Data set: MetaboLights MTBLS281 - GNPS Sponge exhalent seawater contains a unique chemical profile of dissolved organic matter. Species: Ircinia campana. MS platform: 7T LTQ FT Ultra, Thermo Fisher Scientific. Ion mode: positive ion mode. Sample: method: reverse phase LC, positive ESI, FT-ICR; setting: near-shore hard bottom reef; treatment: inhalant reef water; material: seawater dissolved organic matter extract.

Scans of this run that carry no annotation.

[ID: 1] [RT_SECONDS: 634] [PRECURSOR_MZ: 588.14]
mz                   RelativeIntensity
=========================================
571.093              6
570.210              28
569.249              16
557.168              3
553.104              6
552.135              4
544.242              6
543.259              3
528.172              100
526.177              2
510.039              3

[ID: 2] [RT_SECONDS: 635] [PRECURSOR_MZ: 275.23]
mz                   RelativeIntensity
=========================================
265.961              2
260.260              2
258.115              16
257.111              63
247.093              6
245.113              2
239.101              3
233.065              3
231.093              14
229.128              10
217.122              3
216.097              3
215.048              4
191.133              6
187.120              2
175.202              3
159.993              100
128.007              28

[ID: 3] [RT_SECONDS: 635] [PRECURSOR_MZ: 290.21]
mz                   RelativeIntensity
=========================================
273.177              17
272.139              100
271.229              4
262.156              6
260.163              8
258.044              4
254.240              9
248.096              7
247.137              2
246.073              11
245.166              4
244.105              23
242.104              4
233.070              4
232.128              2
231.195              4
230.104              8
229.193              2
220.984              3
217.140              2
216.056              5
206.132              2
205.198              3
204.228              4
203.119              2
196.125              14
190.190              4
161.080              2
138.107              2

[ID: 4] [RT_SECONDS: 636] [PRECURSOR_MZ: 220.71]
mz                   RelativeIntensity
=========================================
204.103              18
203.005              96
202.061              100
193.134              17
192.182              11
191.023              7
190.141              3
189.061              8
188.115              2
183.960              3
179.038              15
178.027              15
177.027              16
176.097              12
174.999              17
174.104              24
165.065              4
164.103              2
162.975              3
161.890              2
161.014              6
160.070              4
157.170              4
153.098              2
150.964              3
150.149              3
148.153              2
146.993              4
142.001              2
137.972              2
137.004              4
133.074              2
124.964              2
109.019              2
104.958              2

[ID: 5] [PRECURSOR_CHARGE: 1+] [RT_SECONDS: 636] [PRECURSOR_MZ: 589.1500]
mz                   RelativeIntensity
=========================================
580.438              2
579.767              4
572.927              2
572.132              17
571.168              78
570.213              32
561.429              3
559.190              8
558.165              8
557.158              7
554.144              3
553.299              14
552.243              9
546.375              2
545.333              14
544.413              4
543.331              3
542.126              3
529.622              3
529.013              100
528.076              64
526.049              3
523.230              2
510.996              5
509.185              4

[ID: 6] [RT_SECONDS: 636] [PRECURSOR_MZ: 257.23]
mz                   RelativeIntensity
=========================================
240.155              100
239.020              10
215.222              6
197.162              18
182.094              5
114.969              4
114.038              3

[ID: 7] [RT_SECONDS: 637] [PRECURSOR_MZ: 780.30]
mz                   RelativeIntensity
=========================================
770.966              5
766.423              3
765.479              5
763.308              7
762.314              100
761.612              18
756.681              3
752.230              4
750.312              25
749.598              3
748.009              4
744.919              5
744.205              25
743.367              3
736.541              5
736.037              16
735.471              4
726.822              7
718.066              9
717.377              2
707.476              2
706.276              3
700.408              4
698.191              6
696.200              3
693.415              3
682.554              3
652.341              3
651.300              2
638.094              3
616.401              3
606.439              4
521.241              3
479.173              3
447.207              2
278.329              3

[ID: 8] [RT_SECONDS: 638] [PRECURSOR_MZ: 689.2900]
mz                   RelativeIntensity
=========================================
680.383              3
674.436              6
673.352              3
672.147              13
671.207              100
670.320              37
659.970              3
659.218              12
658.136              12
657.120              6
654.094              3
653.064              26
652.174              10
646.379              4
645.210              21
644.338              19
643.133              6
641.229              4
635.219              4
629.053              5
628.397              8
627.130              11
626.125              3
624.390              3
621.273              3
618.978              3
615.812              4
609.189              5
608.047              3
601.190              3
599.368              3
543.663              5
537.279              3
503.236              3
364.386              3
300.176              3

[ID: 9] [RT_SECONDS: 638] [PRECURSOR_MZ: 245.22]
mz                   RelativeIntensity
=========================================
228.130              100
227.107              23
217.155              5
201.108              2
199.157              3
160.025              34
128.085              7

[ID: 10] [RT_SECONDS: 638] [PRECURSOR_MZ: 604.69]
mz                   RelativeIntensity
=========================================
595.812              4
595.266              4
587.077              98
586.112              100
582.304              3
576.234              3
575.330              5
574.263              11
573.474              4
572.897              3
569.232              19
568.242              16
561.254              15
560.258              17
559.739              6
559.081              8
557.747              3
556.191              6
552.800              4
551.768              4
551.080              5
543.327              7
542.181              7
541.273              4
539.267              3
524.288              3
522.249              3
516.038              4
515.191              3
506.187              3
505.107              4
477.244              4
476.408              3
455.255              4
448.421              3
421.043              3

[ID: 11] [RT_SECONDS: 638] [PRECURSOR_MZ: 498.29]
mz                   RelativeIntensity
=========================================
489.306              5
481.110              38
480.175              100
476.214              2
470.265              6
469.311              4
468.309              7
466.764              2
466.191              3
463.188              10
462.237              14
459.916              2
455.258              3
454.216              25
453.250              3
452.087              6
450.203              7
445.097              2
439.006              3
438.114              6
437.400              3
436.180              8
424.041              8
418.274              6
410.949              2
408.322              3
403.104              3
343.202              3
342.273              4
274.071              3
272.998              9
254.943              4
229.141              3
227.111              3
208.068              27
199.079              2

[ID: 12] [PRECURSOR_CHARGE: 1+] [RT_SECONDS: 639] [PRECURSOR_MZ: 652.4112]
mz                   RelativeIntensity
=========================================
644.294              5
636.670              4
636.116              100
635.158              64
623.243              4
621.333              3
618.298              7
617.358              7
616.689              3
609.384              4
608.799              3
592.357              3
591.283              4
526.325              6
264.907              2
